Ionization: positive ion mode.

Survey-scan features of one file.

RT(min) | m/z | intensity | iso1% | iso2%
12.97 | 186.971 | 3.8e1 | - | -
12.97 | 112.518 | 2.8e1 | - | -
12.97 | 335.265 | 1.8e1 | - | -
12.97 | 124.959 | 9.5e0 | - | -
12.97 | 178.987 | 8.2e0 | - | -
12.97 | 109.021 | 6.1e0 | - | -
12.99 | 243.886 | 2.7e1 | - | -
12.99 | 531.399 | 2.2e1 | - | -
12.99 | 130.005 | 8.1e0 | - | -
13.00 | 138.973 | 1.2e1 | - | -
13.00 | 167.982 | 1.0e1 | - | -
13.01 | 223.990 | 2.4e1 | - | -
13.01 | 165.986 | 2.5e1 | - | -
13.01 | 385.291 | 2.1e1 | - | -
13.03 | 241.886 | 3.3e1 | - | -
13.03 | 363.315 | 1.7e1 | - | -
13.03 | 140.952 | 1.0e1 | - | -
13.03 | 531.263 | 8.1e0 | - | -
13.04 | 144.980 | 1.3e1 | - | -
13.04 | 130.965 | 1.2e1 | - | -
13.06 | 109.518 | 9.1e0 | - | -
13.06 | 141.958 | 3.6e1 | - | -
13.06 | 243.883 | 2.3e1 | - | -
13.06 | 100.014 | 1.9e1 | - | -
13.06 | 125.974 | 1.3e1 | - | -
13.07 | 182.968 | 3.8e1 | - | -
13.07 | 101.011 | 1.1e1 | - | -
13.08 | 531.403 | 3.0e1 | - | -
13.08 | 195.994 | 8.1e0 | - | -
13.09 | 659.360 | 1.4e1 | - | -
13.09 | 101.072 | 1.0e1 | - | -
13.09 | 394.349 | 8.1e0 | - | -
13.10 | 143.963 | 4.8e1 | - | -
13.11 | 565.204 | 1.6e1 | - | -
13.11 | 138.976 | 1.2e1 | - | -
13.11 | 291.900 | 7.6e0 | - | -
13.11 | 110.516 | 5.2e0 | - | -
13.12 | 145.954 | 1.9e1 | - | -
13.12 | 284.909 | 1.1e1 | - | -
13.12 | 169.983 | 9.1e0 | - | -
13.12 | 429.331 | 8.1e0 | - | -
13.12 | 163.990 | 8.1e0 | - | -
13.12 | 357.274 | 6.1e0 | - | -
13.14 | 364.346 | 7.1e0 | - | -
13.14 | 380.334 | 5.8e0 | - | -
13.15 | 244.886 | 6.1e0 | - | -
13.16 | 182.964 | 3.5e1 | - | -
13.17 | 141.962 | 4.8e1 | - | -
13.17 | 158.966 | 4.4e1 | - | -
13.17 | 115.967 | 3.6e1 | - | -
13.17 | 140.952 | 1.7e1 | - | -
13.17 | 130.966 | 1.3e1 | - | -
13.17 | 178.996 | 1.3e1 | - | -
13.17 | 124.962 | 1.1e1 | - | -
13.18 | 158.961 | 3.1e1 | - | -
13.19 | 117.961 | 1.6e1 | - | -
13.19 | 101.071 | 1.1e1 | - | -
13.20 | 128.954 | 1.6e1 | - | -
13.20 | 895.485 | 1.2e1 | - | -
13.20 | 532.380 | 9.1e0 | - | -
13.20 | 113.514 | 7.1e0 | - | -
13.21 | 112.517 | 2.4e1 | - | -
13.22 | 290.599 | 8.1e0 | - | -
13.22 | 433.241 | 8.1e0 | - | -
13.23 | 539.192 | 2.4e1 | - | -
13.23 | 156.989 | 1.5e1 | - | -
13.23 | 112.520 | 2.5e1 | - | -
13.23 | 483.277 | 2.1e1 | - | -
13.24 | 125.967 | 1.0e1 | - | -
13.25 | 337.271 | 2.5e1 | - | -
13.26 | 115.962 | 2.7e1 | - | -
13.26 | 165.993 | 2.1e1 | - | -
13.26 | 154.964 | 1.2e1 | - | -
13.27 | 141.960 | 4.2e1 | - | -
13.27 | 241.884 | 3.0e1 | - | -
13.28 | 140.998 | 4.3e1 | - | -
13.28 | 113.963 | 3.8e1 | - | -
13.29 | 466.267 | 1.5e1 | - | -
13.29 | 114.013 | 8.1e0 | - | -
13.29 | 116.968 | 6.1e0 | - | -
13.30 | 100.957 | 1.2e1 | - | -
13.30 | 126.965 | 8.3e0 | - | -
13.30 | 103.962 | 6.1e0 | - | -
13.31 | 302.977 | 1.8e1 | - | -
13.32 | 101.068 | 1.5e1 | - | -
13.32 | 291.601 | 8.1e0 | - | -
13.32 | 112.975 | 7.1e0 | - | -
13.33 | 447.253 | 4.6e1 | - | -
13.33 | 153.982 | 6.9e0 | - | -
13.33 | 467.250 | 6.1e0 | - | -
13.33 | 185.989 | 5.1e0 | - | -
13.34 | 312.257 | 2.8e1 | - | -
13.34 | 141.987 | 2.7e1 | - | -
13.34 | 124.963 | 9.1e0 | - | -
13.34 | 182.969 | 4.9e1 | - | -
13.34 | 144.984 | 1.4e1 | - | -
13.36 | 284.920 | 1.5e1 | - | -
13.36 | 245.870 | 9.3e0 | - | -
13.36 | 153.955 | 6.1e0 | - | -
13.37 | 100.014 | 1.8e1 | - | -
13.38 | 243.889 | 3.0e1 | - | -
13.38 | 195.994 | 1.1e1 | - | -
13.39 | 128.951 | 1.4e1 | - | -
13.39 | 448.254 | 1.1e1 | - | -
13.39 | 313.910 | 9.4e0 | - | -
13.40 | 505.251 | 2.6e1 | - | -
13.41 | 182.967 | 4.4e1 | - | -
13.41 | 140.994 | 3.7e1 | - | -
13.41 | 639.135 | 1.2e1 | - | -
13.41 | 313.269 | 9.1e0 | - | -
13.41 | 109.518 | 7.1e0 | - | -
13.42 | 157.999 | 1.1e1 | - | -
13.43 | 149.994 | 6.1e0 | - | -
13.43 | 126.966 | 6.1e0 | - | -
13.44 | 141.979 | 4.8e1 | - | -
13.44 | 158.964 | 3.8e1 | 16 | -
13.44 | 138.976 | 1.3e1 | - | -
13.45 | 115.964 | 3.0e1 | - | -
13.45 | 165.992 | 2.1e1 | - | -
13.45 | 128.951 | 1.4e1 | - | -
13.45 | 144.983 | 1.4e1 | - | -
13.45 | 282.911 | 9.1e0 | - | -
13.45 | 109.518 | 7.1e0 | - | -
13.45 | 157.034 | 5.9e0 | - | -
13.45 | 101.505 | 1.6e1 | - | -
13.45 | 284.905 | 1.5e1 | - | -
13.45 | 100.960 | 1.1e1 | - | -
13.45 | 417.252 | 9.6e0 | - | -
13.45 | 187.978 | 6.1e0 | - | -
13.46 | 256.912 | 1.3e1 | - | -
13.46 | 101.507 | 1.2e1 | - | -
13.48 | 142.993 | 1.8e1 | - | -
13.48 | 163.989 | 9.5e0 | - | -
13.48 | 529.377 | 9.1e0 | - | -
13.49 | 302.987 | 1.6e1 | - | -
13.49 | 114.018 | 9.1e0 | - | -
13.50 | 539.187 | 3.6e1 | - | -
13.50 | 140.955 | 9.7e0 | - | -
13.50 | 435.257 | 6.1e0 | - | -
13.52 | 117.961 | 1.3e1 | - | -
13.52 | 531.390 | 6.1e0 | - | -
13.53 | 483.271 | 2.1e1 | - | -
13.54 | 241.886 | 2.5e1 | - | -
13.54 | 100.012 | 2.1e1 | - | -
13.55 | 505.245 | 2.9e1 | - | -
13.56 | 145.958 | 2.3e1 | - | -
13.56 | 270.100 | 1.9e1 | - | -
13.56 | 417.248 | 9.5e0 | - | -
13.56 | 447.248 | 4.5e1 | - | -
13.56 | 541.198 | 1.5e1 | - | -
13.56 | 185.990 | 7.1e0 | - | -
13.58 | 304.976 | 1.3e1 | - | -
13.58 | 101.009 | 1.2e1 | - | -
13.58 | 111.118 | 7.1e0 | - | -
13.59 | 125.972 | 1.0e1 | - | -
13.60 | 138.972 | 1.3e1 | - | -
13.60 | 130.964 | 7.1e0 | - | -
13.60 | 445.311 | 6.1e0 | - | -
13.61 | 137.966 | 1.7e1 | - | -
13.61 | 302.981 | 3.0e1 | - | -
13.61 | 484.380 | 8.1e0 | - | -
13.61 | 380.331 | 6.1e0 | - | -
13.62 | 215.892 | 1.2e1 | - | -
13.62 | 169.981 | 7.1e0 | - | -
13.63 | 158.959 | 2.8e1 | - | -
13.64 | 140.995 | 4.0e1 | - | -
13.65 | 141.991 | 3.0e1 | - | -
13.65 | 186.981 | 2.5e1 | - | -
13.65 | 290.608 | 1.9e1 | - | -
13.65 | 125.965 | 1.1e1 | - | -
13.66 | 505.255 | 4.5e1 | - | -
13.66 | 483.273 | 2.6e1 | - | -
13.66 | 537.188 | 2.5e1 | - | -
13.66 | 145.953 | 2.3e1 | - | -
13.66 | 341.362 | 1.1e1 | - | -
13.66 | 256.919 | 1.1e1 | - | -
13.66 | 100.960 | 8.1e0 | - | -
13.67 | 141.961 | 4.6e1 | - | -
13.68 | 417.236 | 1.5e1 | - | -
13.68 | 313.915 | 9.1e0 | - | -
13.69 | 182.966 | 4.7e1 | - | -
13.70 | 541.188 | 3.1e1 | - | -
13.70 | 448.255 | 2.2e1 | - | -
13.70 | 117.960 | 1.2e1 | - | -
13.70 | 526.442 | 6.4e0 | - | -
13.71 | 243.888 | 3.5e1 | - | -
13.71 | 186.975 | 3.3e1 | - | -
13.71 | 112.517 | 3.1e1 | - | -
13.71 | 286.911 | 1.3e1 | - | -
13.71 | 443.322 | 1.1e1 | - | -
13.72 | 124.961 | 6.9e0 | - | -
13.72 | 102.507 | 6.1e0 | - | -
13.72 | 491.268 | 1.6e1 | - | -
13.72 | 401.279 | 6.1e0 | - | -
13.73 | 578.196 | 2.2e1 | - | -
13.73 | 300.982 | 1.7e1 | - | -
13.73 | 101.067 | 1.3e1 | - | -
13.73 | 538.181 | 1.1e1 | - | -
13.73 | 130.970 | 8.1e0 | - | -
13.75 | 839.571 | 8.1e0 | - | -
13.76 | 182.961 | 3.9e1 | - | -
13.76 | 113.016 | 3.6e1 | - | -
13.76 | 541.181 | 3.2e1 | - | -
13.76 | 274.863 | 8.1e0 | - | -
13.77 | 140.992 | 4.1e1 | - | -
13.77 | 537.192 | 3.3e1 | - | -
13.77 | 536.165 | 1.9e1 | - | -
13.77 | 580.218 | 9.1e0 | - | -
13.77 | 835.615 | 8.1e0 | - | -
13.77 | 101.007 | 7.1e0 | - | -
13.78 | 483.273 | 3.8e1 | - | -
13.78 | 101.509 | 1.3e1 | - | -
13.78 | 270.096 | 4.2e1 | - | -
13.79 | 578.195 | 2.1e1 | - | -
13.79 | 101.506 | 9.1e0 | - | -
13.80 | 138.973 | 1.7e1 | - | -
13.80 | 156.989 | 9.1e0 | - | -
13.81 | 113.965 | 3.5e1 | - | -
13.81 | 304.975 | 1.9e1 | - | -
13.81 | 188.977 | 6.1e0 | - | -
13.82 | 243.884 | 3.7e1 | - | -
13.82 | 158.965 | 3.3e1 | - | -
13.82 | 145.953 | 2.1e1 | - | -
13.82 | 658.495 | 8.1e0 | - | -
13.82 | 484.380 | 6.8e0 | - | -
13.83 | 271.095 | 1.9e1 | - | -
13.83 | 101.071 | 1.7e1 | - | -
13.83 | 154.968 | 1.5e1 | - | -
13.83 | 685.115 | 8.1e0 | - | -
13.84 | 302.978 | 3.4e1 | - | -
13.84 | 506.241 | 1.3e1 | - | -
13.84 | 484.276 | 1.0e1 | - | -
13.84 | 834.636 | 6.1e0 | - | -
13.85 | 141.958 | 4.2e1 | - | -
13.85 | 110.519 | 8.1e0 | - | -
13.86 | 524.367 | 2.9e1 | - | -
13.86 | 144.988 | 2.3e1 | - | -
13.86 | 517.367 | 8.1e0 | - | -
13.86 | 617.408 | 7.1e0 | - | -
13.87 | 142.988 | 2.2e1 | - | -
13.87 | 545.375 | 1.0e1 | - | -
13.88 | 112.516 | 3.8e1 | - | -
13.88 | 746.546 | 1.2e1 | - | -
13.88 | 178.985 | 1.0e1 | - | -
13.89 | 110.016 | 3.3e1 | - | -
13.89 | 125.966 | 1.3e1 | - | -
13.89 | 117.961 | 1.0e1 | - | -
13.89 | 364.332 | 8.1e0 | - | -
13.89 | 182.968 | 4.8e1 | - | -
13.89 | 313.909 | 1.4e1 | - | -
13.89 | 452.391 | 9.1e0 | - | -
13.89 | 878.625 | 7.1e0 | - | -
13.90 | 100.009 | 1.9e1 | - | -
13.90 | 114.014 | 1.0e1 | - | -
13.90 | 163.984 | 1.0e1 | - | -
13.92 | 243.886 | 3.9e1 | - | -
13.92 | 286.907 | 7.1e0 | - | -
13.93 | 100.014 | 2.0e1 | - | -
13.93 | 138.982 | 1.3e1 | - | -
13.93 | 489.350 | 6.1e0 | - | -
13.93 | 604.593 | 6.1e0 | - | -
13.94 | 101.007 | 1.3e1 | - | -
13.94 | 570.462 | 9.1e0 | - | -
13.94 | 156.987 | 1.5e1 | - | -
13.95 | 165.991 | 2.3e1 | - | -
13.98 | 159.963 | 7.1e0 | - | -
14.00 | 399.314 | 1.3e1 | - | -
14.00 | 417.242 | 1.0e1 | - | -
14.00 | 158.964 | 3.0e1 | - | -
14.00 | 256.919 | 1.1e1 | - | -
14.00 | 100.956 | 8.1e0 | - | -
14.01 | 101.071 | 2.3e1 | - | -
14.02 | 165.988 | 2.6e1 | - | -
14.02 | 242.887 | 7.1e0 | - | -
14.03 | 606.619 | 6.1e0 | - | -
14.04 | 115.965 | 3.7e1 | - | -
14.04 | 570.449 | 1.3e1 | - | -
14.05 | 140.999 | 4.5e1 | - | -
14.05 | 241.883 | 3.1e1 | - | -
14.05 | 114.015 | 1.5e1 | - | -
14.05 | 552.547 | 8.1e0 | - | -
14.06 | 448.252 | 3.4e1 | - | -
14.06 | 178.996 | 1.0e1 | - | -
14.07 | 144.981 | 1.7e1 | - | -
14.07 | 663.460 | 7.1e0 | - | -
14.07 | 715.189 | 7.1e0 | - | -
14.08 | 505.255 | 3.0e1 | - | -
14.08 | 145.955 | 2.7e1 | - | -
14.08 | 112.969 | 5.5e0 | - | -
14.09 | 113.016 | 3.9e1 | - | -
14.09 | 186.977 | 3.8e1 | - | -
14.09 | 223.989 | 3.3e1 | - | -
14.09 | 286.909 | 1.3e1 | - | -
14.09 | 364.335 | 7.1e0 | - | -
14.10 | 112.516 | 2.5e1 | - | -
14.10 | 182.191 | 9.1e0 | - | -
14.10 | 159.967 | 9.1e0 | - | -
14.10 | 111.974 | 8.6e0 | - | -
14.10 | 751.518 | 8.1e0 | - | -
14.10 | 508.471 | 6.1e0 | - | -
14.12 | 158.970 | 2.7e1 | - | -
14.12 | 707.484 | 6.1e0 | - | -
14.12 | 791.593 | 6.1e0 | - | -
14.12 | 153.962 | 6.1e0 | - | -
14.13 | 539.192 | 4.1e1 | - | -
14.13 | 112.518 | 3.7e1 | - | -
14.13 | 541.182 | 2.4e1 | - | -
14.13 | 746.555 | 2.1e1 | - | -
14.14 | 483.265 | 1.5e1 | - | -
14.15 | 311.262 | 4.6e1 | 26 | -
14.15 | 141.957 | 3.4e1 | - | -
14.15 | 263.238 | 1.2e1 | - | -
14.16 | 115.968 | 3.0e1 | - | -
14.16 | 337.276 | 1.9e1 | - | -
14.16 | 290.611 | 1.1e1 | - | -
14.16 | 101.013 | 1.0e1 | - | -
14.16 | 487.357 | 6.1e0 | - | -
14.16 | 137.959 | 1.3e1 | - | -
14.16 | 336.146 | 8.1e0 | - | -
14.16 | 159.971 | 8.1e0 | - | -
14.16 | 128.951 | 8.1e0 | - | -
14.16 | 616.589 | 6.1e0 | - | -
14.17 | 113.963 | 3.1e1 | - | -
14.17 | 178.997 | 1.1e1 | - | -
14.17 | 144.990 | 9.9e0 | - | -
14.17 | 506.243 | 9.1e0 | - | -
14.17 | 258.911 | 7.6e0 | - | -
14.17 | 124.955 | 6.1e0 | - | -
14.18 | 113.966 | 3.0e1 | - | -
14.18 | 241.885 | 3.0e1 | - | -
14.18 | 284.910 | 2.3e1 | - | -
14.18 | 352.326 | 1.5e1 | - | -
14.18 | 156.988 | 1.3e1 | - | -
14.19 | 165.989 | 2.1e1 | - | -
14.20 | 448.246 | 3.5e1 | - | -
14.20 | 223.990 | 3.4e1 | - | -
14.20 | 715.210 | 8.1e0 | - | -
14.20 | 566.556 | 7.1e0 | - | -
14.21 | 270.097 | 3.6e1 | - | -
14.21 | 337.157 | 2.1e1 | - | -
14.21 | 541.199 | 2.0e1 | - | -
14.21 | 124.959 | 9.1e0 | - | -
14.21 | 155.968 | 7.1e0 | - | -
14.21 | 449.257 | 6.8e0 | - | -
14.22 | 335.152 | 3.6e1 | - | -
14.22 | 144.986 | 1.4e1 | - | -
14.22 | 302.977 | 1.2e1 | - | -
14.22 | 536.175 | 1.1e1 | - | -
14.22 | 660.657 | 6.1e0 | - | -
14.23 | 101.510 | 1.1e1 | - | -
14.23 | 663.471 | 7.1e0 | - | -
14.23 | 494.465 | 6.1e0 | - | -
14.24 | 117.960 | 1.5e1 | - | -
14.25 | 141.000 | 3.7e1 | - | -
14.25 | 100.011 | 2.1e1 | - | -
14.25 | 384.695 | 1.7e1 | - | -
14.25 | 540.195 | 1.6e1 | - | -
14.25 | 100.964 | 9.0e0 | - | -
14.26 | 243.887 | 4.4e1 | - | -
14.26 | 381.248 | 6.1e0 | - | -
14.27 | 497.314 | 3.4e1 | - | -
14.27 | 335.257 | 3.1e1 | - | -
14.27 | 443.337 | 1.3e1 | - | -
14.27 | 575.407 | 7.5e0 | - | -
14.28 | 165.990 | 2.3e1 | - | -
14.28 | 161.972 | 6.1e0 | - | -
14.29 | 245.885 | 1.8e1 | - | -
14.30 | 616.401 | 3.4e1 | - | -
14.30 | 142.996 | 2.0e1 | - | -
14.31 | 313.270 | 3.0e1 | - | -
14.31 | 765.402 | 1.1e1 | - | -
14.31 | 117.955 | 7.1e0 | - | -
14.32 | 466.266 | 3.8e1 | - | -
14.32 | 270.096 | 3.4e1 | - | -
14.32 | 101.068 | 1.8e1 | - | -
14.32 | 592.569 | 7.1e0 | - | -
14.32 | 673.412 | 1.4e1 | - | -
14.33 | 312.265 | 1.8e1 | - | -
14.33 | 101.506 | 1.1e1 | - | -
14.34 | 600.418 | 3.1e1 | - | -
14.34 | 115.966 | 3.1e1 | - | -
14.34 | 549.417 | 2.9e1 | - | -
14.34 | 634.414 | 2.8e1 | - | -
14.34 | 433.236 | 1.5e1 | - | -
14.34 | 467.255 | 1.5e1 | - | -
14.34 | 573.392 | 1.4e1 | - | -
14.34 | 590.565 | 7.1e0 | - | -
14.34 | 707.483 | 6.1e0 | - | -
14.36 | 618.423 | 1.4e1 | - | -
14.37 | 633.416 | 4.4e1 | - | -
14.37 | 599.404 | 3.9e1 | - | -
14.37 | 223.993 | 3.8e1 | - | -
14.37 | 537.191 | 2.1e1 | - | -
14.37 | 570.430 | 7.1e0 | - | -
14.38 | 269.090 | 1.3e1 | - | -
14.38 | 453.802 | 1.0e1 | - | -
14.38 | 125.973 | 8.6e0 | - | -
14.38 | 448.252 | 4.0e1 | - | -
14.38 | 101.509 | 1.3e1 | - | -
14.38 | 270.593 | 9.1e0 | - | -
